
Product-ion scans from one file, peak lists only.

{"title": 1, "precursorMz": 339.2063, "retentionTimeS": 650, "mz": [100.064, 117.064, 119.087, 159.102, 194.096, 196.033, 197.104, 205.075, 206.097, 221.126, 223.122, 225.138, 232.109, 281.167, 293.199, 305.164, 310.158, 339.204], "rel": [24, 7, 6, 7, 23, 6, 33, 17, 21, 13, 15, 16, 22, 8, 6, 10, 9, 100]}

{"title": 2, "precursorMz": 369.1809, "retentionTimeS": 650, "mz": [369.181], "rel": [100]}

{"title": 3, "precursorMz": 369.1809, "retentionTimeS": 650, "mz": [110.095, 122.096, 123.099, 144.076, 147.065, 159.074, 172.068, 182.058, 199.079, 201.110, 212.120, 214.082, 232.089, 250.112, 266.991, 309.153, 314.110, 369.177], "rel": [44, 49, 60, 42, 36, 34, 39, 88, 36, 49, 43, 35, 33, 40, 33, 32, 48, 100]}

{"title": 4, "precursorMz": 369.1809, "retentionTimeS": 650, "mz": [107.074, 108.079, 123.110, 142.058, 144.080, 160.071, 168.061, 176.065, 183.062, 184.069, 185.079, 197.070, 219.098, 227.075, 232.088, 238.079, 265.122, 280.122], "rel": [24, 100, 31, 20, 24, 58, 19, 50, 30, 16, 21, 26, 32, 16, 22, 18, 18, 17]}

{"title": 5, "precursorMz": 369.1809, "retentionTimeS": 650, "mz": [109.079, 120.041, 122.095, 145.049, 164.095, 182.051, 185.075, 188.068, 208.109, 214.081, 215.190, 222.121, 236.125, 250.124, 265.151, 266.137, 353.182, 369.180], "rel": [27, 29, 65, 32, 25, 36, 45, 27, 24, 100, 29, 30, 26, 24, 39, 27, 28, 29]}

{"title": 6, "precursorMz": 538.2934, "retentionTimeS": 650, "mz": [538.293], "rel": [100]}

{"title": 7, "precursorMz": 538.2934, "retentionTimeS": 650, "mz": [135.092, 171.089, 190.089, 196.109, 207.037, 207.103, 225.134, 236.141, 309.145, 339.205, 340.206, 341.211, 350.373, 403.210], "rel": [10, 21, 4, 17, 3, 8, 25, 21, 4, 100, 21, 15, 4, 11]}

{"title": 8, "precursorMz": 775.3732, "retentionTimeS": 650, "mz": [775.373], "rel": [100]}

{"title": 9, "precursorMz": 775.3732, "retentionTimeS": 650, "mz": [197.103, 225.135, 226.142, 339.205, 340.209], "rel": [9, 8, 7, 100, 37]}

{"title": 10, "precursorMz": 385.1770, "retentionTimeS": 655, "mz": [385.176], "rel": [100]}

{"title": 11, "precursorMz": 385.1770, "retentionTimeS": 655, "mz": [109.063, 122.094, 130.065, 132.043, 132.072, 146.056, 160.070, 199.085, 206.097, 212.070, 218.115, 224.099, 230.107, 264.103, 272.836, 309.160, 369.185, 385.180], "rel": [44, 72, 47, 100, 47, 30, 52, 32, 42, 54, 35, 43, 34, 30, 57, 84, 61, 43]}

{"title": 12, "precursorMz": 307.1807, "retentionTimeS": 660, "mz": [307.181], "rel": [100]}

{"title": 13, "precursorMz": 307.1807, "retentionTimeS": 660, "mz": [122.095, 128.047, 144.079, 160.039, 168.081, 184.073, 198.122, 208.084, 212.092, 220.107, 222.108, 236.150, 262.113, 264.142, 281.071, 294.162, 296.138, 307.184], "rel": [100, 23, 20, 36, 17, 17, 34, 21, 22, 15, 17, 21, 21, 14, 27, 15, 21, 14]}

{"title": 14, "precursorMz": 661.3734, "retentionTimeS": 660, "mz": [661.374], "rel": [100]}

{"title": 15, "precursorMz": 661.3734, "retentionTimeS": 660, "mz": [136.106, 163.093, 180.102, 182.083, 185.074, 212.102, 221.101, 224.119, 237.140, 262.074, 308.150, 336.213, 392.182, 394.200, 410.206, 483.237, 545.321, 631.337], "rel": [21, 65, 100, 22, 37, 17, 25, 30, 30, 45, 17, 27, 19, 17, 16, 24, 34, 23]}

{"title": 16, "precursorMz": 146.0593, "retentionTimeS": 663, "mz": [102.128, 103.131, 140.096], "rel": [100, 8, 5]}

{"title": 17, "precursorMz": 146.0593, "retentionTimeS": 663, "mz": [104.048, 105.048, 117.056, 118.068, 132.077, 140.094, 146.057], "rel": [4, 12, 6, 8, 14, 21, 100]}

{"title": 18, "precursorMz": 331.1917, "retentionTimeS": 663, "mz": [307.180, 309.190, 310.187, 311.192, 313.190, 314.193, 315.197, 316.186, 317.189, 324.185, 325.191, 331.191], "rel": [2, 1, 2, 1, 3, 1, 1, 7, 1, 2, 1, 100]}

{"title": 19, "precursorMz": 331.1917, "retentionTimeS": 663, "mz": [132.078, 136.111, 138.119, 139.097, 144.078, 152.102, 162.091, 172.109, 178.088, 180.101, 184.069, 197.092, 198.091, 209.105, 237.098, 257.877, 271.130, 315.137], "rel": [72, 13, 30, 10, 11, 20, 28, 23, 14, 100, 24, 33, 20, 16, 17, 11, 35, 11]}

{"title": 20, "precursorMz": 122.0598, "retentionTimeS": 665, "mz": [102.128, 103.131, 122.060], "rel": [100, 7, 3]}

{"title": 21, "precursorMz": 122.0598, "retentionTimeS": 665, "mz": [105.033, 107.038, 107.074, 108.072, 122.061], "rel": [29, 42, 10, 12, 100]}

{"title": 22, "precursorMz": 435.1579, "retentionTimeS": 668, "mz": [435.158], "rel": [100]}

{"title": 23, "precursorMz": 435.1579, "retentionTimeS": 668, "mz": [110.094, 144.078, 148.109, 194.117, 195.116, 208.124, 223.128, 235.117, 251.124, 253.126, 295.134, 310.152, 311.305, 325.193, 327.167, 337.200, 355.196, 356.203], "rel": [11, 11, 7, 6, 12, 3, 14, 7, 22, 3, 5, 4, 3, 6, 6, 6, 100, 35]}

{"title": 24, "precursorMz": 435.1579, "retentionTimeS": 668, "mz": [122.091, 176.122, 194.114, 200.107, 222.134, 224.125, 234.103, 235.126, 258.144, 292.105, 295.180, 310.147, 312.185, 349.801, 355.203, 356.206], "rel": [6, 3, 4, 15, 7, 5, 4, 14, 5, 4, 11, 17, 19, 4, 100, 28]}

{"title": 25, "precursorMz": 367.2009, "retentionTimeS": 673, "mz": [367.201], "rel": [100]}

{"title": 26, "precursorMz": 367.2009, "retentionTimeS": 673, "mz": [122.092, 132.042, 143.068, 158.057, 180.082, 182.093, 186.054, 188.068, 199.094, 200.069, 222.122, 233.101, 236.134, 262.133, 265.130, 337.152, 340.174, 367.202], "rel": [20, 17, 18, 19, 18, 26, 19, 20, 29, 20, 22, 19, 46, 18, 27, 29, 34, 100]}

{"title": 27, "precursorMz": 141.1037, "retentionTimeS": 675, "mz": [140.097, 141.104], "rel": [45, 100]}

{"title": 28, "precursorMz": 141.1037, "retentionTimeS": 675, "mz": [107.081, 109.010, 117.075, 122.110, 128.060, 129.068, 141.106], "rel": [39, 8, 23, 34, 57, 16, 100]}

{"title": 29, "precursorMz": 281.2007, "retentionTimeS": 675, "mz": [281.201], "rel": [100]}

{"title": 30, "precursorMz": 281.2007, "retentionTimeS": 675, "mz": [110.059, 115.053, 121.097, 122.144, 124.111, 132.079, 145.078, 157.893, 158.098, 170.092, 183.064, 206.089, 209.105, 223.120, 235.087, 238.157, 279.147, 281.199], "rel": [2, 12, 5, 2, 8, 9, 4, 6, 10, 4, 5, 4, 4, 5, 4, 7, 12, 100]}

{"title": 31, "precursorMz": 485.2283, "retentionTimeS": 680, "mz": [485.228], "rel": [100]}

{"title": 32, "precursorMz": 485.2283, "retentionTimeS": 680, "mz": [123.100, 131.981, 132.078, 144.077, 145.086, 147.077, 149.058, 156.077, 207.110, 219.103, 236.126, 259.126, 279.175, 294.150, 305.156, 325.140, 463.129, 470.208], "rel": [37, 28, 47, 50, 89, 40, 28, 100, 45, 39, 56, 74, 79, 42, 38, 58, 33, 26]}

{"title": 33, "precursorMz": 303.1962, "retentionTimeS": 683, "mz": [296.189, 297.195, 298.195, 303.197], "rel": [20, 7, 1, 100]}

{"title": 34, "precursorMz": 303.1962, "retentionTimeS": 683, "mz": [104.059, 110.094, 111.077, 111.104, 115.048, 118.060, 119.079, 144.080, 182.087, 186.076, 204.113, 214.099, 232.101, 237.102, 238.114, 250.134, 265.156, 290.163], "rel": [46, 69, 37, 38, 34, 48, 37, 63, 30, 29, 41, 30, 40, 31, 60, 44, 100, 35]}

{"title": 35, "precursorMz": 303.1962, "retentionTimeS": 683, "mz": [108.082, 122.097, 124.101, 131.067, 132.061, 134.095, 144.076, 155.064, 158.103, 174.975, 182.100, 183.087, 197.084, 222.075, 230.095, 239.114, 251.119, 292.142], "rel": [37, 100, 28, 28, 63, 40, 42, 65, 72, 27, 27, 39, 43, 61, 52, 53, 53, 27]}

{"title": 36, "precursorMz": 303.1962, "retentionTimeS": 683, "mz": [105.069, 130.059, 166.066, 172.069, 183.069, 186.079, 197.082, 197.114, 218.112, 219.096, 242.116, 252.146, 253.093, 254.140, 260.097, 266.150, 294.690, 301.230], "rel": [28, 61, 33, 30, 65, 23, 43, 42, 40, 74, 60, 99, 35, 100, 27, 56, 40, 23]}

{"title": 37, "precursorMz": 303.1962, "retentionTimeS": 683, "mz": [106.062, 112.112, 119.079, 122.092, 146.061, 154.070, 168.137, 196.075, 197.128, 211.051, 213.099, 214.081, 245.135, 252.129, 269.167, 275.127, 275.155, 301.138], "rel": [44, 32, 29, 49, 32, 26, 50, 53, 27, 26, 41, 34, 100, 54, 24, 54, 49, 25]}

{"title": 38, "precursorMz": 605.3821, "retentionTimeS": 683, "mz": [605.383], "rel": [100]}

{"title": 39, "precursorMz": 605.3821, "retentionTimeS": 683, "mz": [138.128, 154.117, 170.061, 182.147, 199.087, 237.137, 251.147, 252.154, 253.160, 296.172, 300.141, 306.137, 329.231, 332.191, 376.826, 381.188, 448.246, 522.307], "rel": [29, 41, 35, 42, 26, 96, 29, 81, 31, 46, 38, 47, 45, 26, 40, 100, 40, 68]}

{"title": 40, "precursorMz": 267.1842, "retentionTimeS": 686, "mz": [267.184], "rel": [100]}

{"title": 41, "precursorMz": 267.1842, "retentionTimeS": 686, "mz": [107.085, 116.918, 136.107, 143.078, 144.077, 144.906, 149.091, 158.092, 159.067, 160.107, 182.098, 183.103, 194.091, 195.109, 196.103, 225.097, 237.127, 267.188], "rel": [56, 62, 23, 27, 98, 23, 66, 26, 20, 48, 57, 46, 36, 19, 58, 45, 56, 100]}

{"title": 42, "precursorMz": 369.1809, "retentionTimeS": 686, "mz": [369.181], "rel": [100]}

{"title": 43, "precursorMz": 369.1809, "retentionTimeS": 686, "mz": [108.081, 111.043, 116.052, 130.063, 132.040, 142.065, 144.079, 160.075, 161.089, 166.120, 172.080, 185.078, 186.070, 195.087, 196.111, 210.127, 309.153, 353.180], "rel": [60, 14, 29, 24, 16, 50, 31, 100, 20, 26, 29, 30, 16, 31, 25, 30, 17, 19]}

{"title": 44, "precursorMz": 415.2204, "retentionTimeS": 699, "mz": [415.222], "rel": [100]}

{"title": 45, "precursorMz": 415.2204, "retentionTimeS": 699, "mz": [108.084, 117.058, 120.077, 122.095, 123.104, 129.069, 130.066, 145.060, 150.090, 156.080, 172.067, 182.097, 184.072, 210.093, 258.861, 293.164, 326.139, 353.194], "rel": [17, 9, 7, 100, 11, 14, 5, 7, 5, 12, 7, 9, 12, 11, 7, 10, 9, 8]}

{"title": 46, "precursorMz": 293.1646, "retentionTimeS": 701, "mz": [293.164], "rel": [100]}

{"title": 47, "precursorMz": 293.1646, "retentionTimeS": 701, "mz": [130.066, 144.078, 168.078, 171.089, 180.078, 181.086, 186.090, 194.095, 206.095, 207.104, 219.098, 220.112, 222.128, 232.108, 236.140, 250.125, 265.166, 293.164], "rel": [19, 22, 19, 19, 20, 14, 14, 23, 23, 12, 13, 29, 23, 13, 23, 17, 13, 100]}

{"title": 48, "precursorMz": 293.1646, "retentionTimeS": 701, "mz": [108.078, 110.105, 112.063, 131.072, 138.095, 144.078, 156.084, 157.085, 180.077, 199.087, 206.071, 208.111, 209.106, 220.074, 224.092, 224.135, 264.140, 277.164], "rel": [21, 17, 18, 19, 16, 100, 17, 20, 21, 22, 23, 27, 25, 17, 32, 36, 27, 16]}

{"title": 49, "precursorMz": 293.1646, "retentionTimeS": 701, "mz": [109.079, 122.098, 131.073, 156.080, 157.078, 166.061, 167.074, 168.079, 181.083, 186.087, 192.087, 218.092, 221.102, 222.125, 231.107, 280.164, 281.176, 293.165], "rel": [21, 16, 27, 22, 21, 17, 16, 58, 16, 22, 27, 14, 21, 17, 18, 20, 22, 100]}

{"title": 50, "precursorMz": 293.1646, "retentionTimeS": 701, "mz": [122.097, 130.067, 168.075, 180.076, 182.091, 193.083, 204.083, 206.086, 209.105, 210.081, 223.097, 228.153, 238.119, 250.130, 268.177, 275.161, 282.191, 293.163], "rel": [43, 36, 100, 49, 45, 66, 46, 45, 40, 46, 39, 45, 36, 39, 50, 55, 36, 44]}

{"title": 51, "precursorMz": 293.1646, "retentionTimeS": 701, "mz": [122.096, 124.108, 131.076, 162.091, 170.060, 182.083, 192.075, 204.075, 207.104, 210.088, 220.106, 222.123, 223.126, 238.123, 248.136, 250.103, 264.127, 293.163], "rel": [25, 24, 33, 22, 22, 43, 25, 40, 23, 20, 48, 42, 24, 28, 30, 40, 26, 100]}

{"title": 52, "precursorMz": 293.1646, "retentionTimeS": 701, "mz": [108.080, 138.057, 138.125, 144.080, 156.085, 180.081, 182.063, 199.083, 208.103, 220.102, 221.106, 222.127, 224.127, 234.125, 237.132, 238.120, 261.175, 275.154], "rel": [33, 54, 48, 100, 46, 48, 38, 41, 65, 37, 85, 42, 42, 41, 43, 33, 41, 34]}

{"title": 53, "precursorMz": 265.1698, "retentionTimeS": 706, "mz": [265.170], "rel": [100]}

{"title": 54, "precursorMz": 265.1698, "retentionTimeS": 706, "mz": [122.096, 123.100, 134.090, 143.069, 156.077, 158.096, 169.081, 181.083, 182.094, 192.086, 204.077, 207.105, 221.117, 232.114, 233.112, 236.139, 248.138, 265.168], "rel": [42, 7, 8, 16, 8, 38, 6, 11, 16, 15, 7, 7, 7, 9, 9, 13, 9, 100]}

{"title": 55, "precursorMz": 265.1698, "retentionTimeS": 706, "mz": [103.055, 106.063, 122.094, 123.094, 134.090, 144.079, 158.093, 172.110, 180.081, 181.084, 194.092, 207.106, 209.113, 219.099, 220.102, 236.140, 263.156, 265.168], "rel": [16, 9, 54, 19, 9, 32, 38, 11, 15, 12, 12, 9, 16, 17, 9, 20, 9, 100]}

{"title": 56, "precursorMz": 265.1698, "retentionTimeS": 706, "mz": [110.095, 139.049, 144.073, 156.079, 158.099, 159.096, 168.075, 179.084, 182.098, 183.115, 194.093, 204.080, 208.116, 221.109, 223.084, 232.107, 234.114, 260.118], "rel": [59, 38, 51, 62, 60, 100, 67, 60, 49, 69, 45, 52, 53, 40, 41, 91, 52, 59]}

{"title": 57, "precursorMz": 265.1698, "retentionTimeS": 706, "mz": [108.078, 120.079, 122.095, 130.060, 132.080, 144.082, 158.096, 159.099, 169.081, 180.079, 183.088, 184.101, 185.104, 194.091, 220.118, 222.126, 236.143, 265.170], "rel": [21, 21, 65, 18, 21, 35, 44, 25, 9, 17, 13, 37, 16, 18, 9, 14, 27, 100]}

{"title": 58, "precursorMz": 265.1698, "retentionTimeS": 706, "mz": [105.066, 122.099, 124.109, 125.111, 136.112, 143.071, 144.073, 156.076, 169.073, 187.789, 192.082, 197.075, 201.148, 206.096, 207.096, 222.128, 223.095, 265.166], "rel": [26, 61, 18, 9, 10, 22, 33, 22, 17, 9, 9, 18, 18, 9, 15, 12, 9, 100]}

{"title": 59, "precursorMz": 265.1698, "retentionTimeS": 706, "mz": [102.124, 110.095, 122.093, 123.103, 130.066, 156.079, 158.094, 168.077, 178.073, 183.092, 184.099, 192.079, 194.087, 207.098, 232.114, 233.113, 236.139, 263.175], "rel": [73, 46, 75, 39, 31, 92, 89, 19, 32, 67, 24, 57, 100, 49, 60, 51, 27, 23]}

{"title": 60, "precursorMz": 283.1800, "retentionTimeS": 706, "mz": [279.171, 281.172, 283.180], "rel": [12, 48, 100]}
